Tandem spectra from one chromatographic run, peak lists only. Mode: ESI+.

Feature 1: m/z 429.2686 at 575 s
218.103	100
226.951	24
172.117	17
220.101	14
219.107	13
427.310	11
116.053	9
117.060	5
411.333	5
429.273	5

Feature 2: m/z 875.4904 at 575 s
469.144	100
156.138	67
471.142	55
470.143	27
423.158	25
466.534	21
472.144	16
424.161	12
467.536	11
172.116	11

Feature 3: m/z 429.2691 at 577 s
218.103	100
226.949	36
219.106	36
172.116	25
220.100	19
235.128	19
381.392	17
317.213	15
265.100	15
393.383	15

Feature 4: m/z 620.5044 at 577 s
618.427	100
609.905	95
397.375	92
322.091	89
337.204	89
617.948	89
618.749	89
520.825	85
188.111	84
140.079	82

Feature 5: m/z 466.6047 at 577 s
156.138	100
423.156	73
463.799	38
242.227	31
130.150	31
145.105	29
271.108	28
380.159	28
140.941	26
161.134	26

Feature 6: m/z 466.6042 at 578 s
308.262	100
252.233	95
447.310	93
409.276	85
242.284	82
368.323	82
240.098	80
215.177	76
156.143	75
192.978	75

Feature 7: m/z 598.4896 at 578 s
595.919	100
226.948	87
362.935	62
596.452	51
471.324	39
472.284	39
570.311	39
290.158	38
587.944	38
152.086	37

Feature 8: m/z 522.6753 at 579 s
270.316	100
456.840	77
520.586	74
495.400	60
189.158	58
516.889	57
388.847	56
488.751	53
489.303	52
393.240	49

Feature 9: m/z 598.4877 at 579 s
595.918	100
226.948	87
276.161	78
402.297	76
595.393	75
200.154	66
222.145	66
349.199	66
359.282	66
326.890	59

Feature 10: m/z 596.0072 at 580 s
587.917	100
276.151	64
226.952	50
144.074	45
298.165	45
105.077	39
550.754	39
203.068	37
526.786	37
133.084	36

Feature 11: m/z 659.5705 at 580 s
184.890	100
657.414	70
588.441	59
640.055	58
657.975	49
265.261	47
184.074	44
215.071	44
315.668	44
132.987	42

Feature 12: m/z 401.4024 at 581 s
383.330	100
365.317	80
137.132	53
399.245	49
219.210	43
215.136	40
307.861	39
145.104	38
271.137	37
201.164	35

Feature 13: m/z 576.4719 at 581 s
574.421	100
573.450	83
304.910	80
255.146	73
574.321	71
304.258	68
565.399	60
188.111	58
296.196	58
559.447	58

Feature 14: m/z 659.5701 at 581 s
657.495	100
226.958	76
657.398	73
247.130	62
647.402	55
299.097	53
184.888	52
611.325	52
140.108	51
234.168	51

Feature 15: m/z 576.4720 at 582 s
565.896	100
573.908	83
177.113	73
574.515	55
574.408	52
573.390	46
133.083	44
573.465	42
336.249	35
258.802	35

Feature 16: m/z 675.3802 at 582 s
587.262	100
584.235	79
566.282	55
588.265	41
565.296	37
226.946	31
576.883	29
268.078	28
501.232	28
643.256	27

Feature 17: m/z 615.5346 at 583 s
613.345	100
520.506	39
431.988	38
487.700	37
157.017	37
601.543	37
288.915	36
200.957	35
584.362	35
395.326	32

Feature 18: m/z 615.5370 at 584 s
613.348	100
613.407	84
226.952	83
571.280	68
546.302	67
451.363	66
307.197	65
372.172	65
121.100	62
249.076	62

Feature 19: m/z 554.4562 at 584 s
551.623	100
543.389	91
551.893	84
552.496	78
287.141	70
552.641	70
132.078	69
372.233	69
426.233	69
188.100	68

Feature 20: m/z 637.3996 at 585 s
559.266	100
545.250	69
573.248	63
620.296	49
619.285	43
546.258	42
560.271	37
588.269	36
574.251	34
564.268	32

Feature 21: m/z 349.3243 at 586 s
347.178	100
306.204	74
268.273	63
218.179	59
280.893	54
266.890	53
127.143	51
282.824	51
129.069	46
289.146	43

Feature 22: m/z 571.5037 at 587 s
569.317	100
571.499	80
288.922	58
298.178	55
210.121	53
550.631	51
155.105	49
433.125	48
527.978	48
130.077	47

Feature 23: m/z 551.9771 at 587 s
549.388	100
311.288	74
543.376	74
549.349	66
137.099	62
335.195	59
208.132	58
373.220	57
301.216	56
380.281	56

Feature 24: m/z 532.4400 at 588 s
530.376	100
521.359	59
521.868	45
529.877	43
395.224	39
254.143	33
386.230	32
133.081	31
453.254	30
210.089	29

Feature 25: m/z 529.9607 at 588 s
527.388	100
528.393	81
521.361	39
521.867	28
527.332	20
226.964	19
177.111	19
512.396	19
243.939	18
240.239	17

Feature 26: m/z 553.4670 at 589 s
551.629	100
550.623	80
543.384	74
543.864	66
551.363	53
272.226	39
330.740	38
115.114	36
185.106	35
254.142	34

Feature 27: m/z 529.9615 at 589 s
527.390	100
528.393	36
521.369	14
521.862	12
177.110	9
522.378	9
184.111	9
282.824	8
320.178	8
226.952	8

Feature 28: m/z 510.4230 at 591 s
508.581	100
499.355	8
507.369	6
508.318	6
508.444	5
373.717	5
352.214	5
177.114	5
155.095	5
211.086	5

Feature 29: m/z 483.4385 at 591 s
480.551	100
481.549	55
481.264	33
481.368	18
160.109	17
391.694	16
255.130	15
263.113	15
256.295	14
438.406	14

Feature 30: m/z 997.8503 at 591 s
318.219	100
494.578	94
522.592	94
353.208	92
380.033	92
465.206	91
491.373	87
164.917	85
659.315	83
394.259	81

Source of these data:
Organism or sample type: Cyanobacteria
MS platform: maXis
Study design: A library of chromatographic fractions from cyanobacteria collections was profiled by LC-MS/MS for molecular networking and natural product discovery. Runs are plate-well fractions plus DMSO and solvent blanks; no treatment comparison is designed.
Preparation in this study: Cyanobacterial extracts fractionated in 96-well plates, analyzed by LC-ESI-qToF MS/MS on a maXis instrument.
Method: LC-ESI-qToF MS/MS, maXis
Study: Cyanobacteria
Accession: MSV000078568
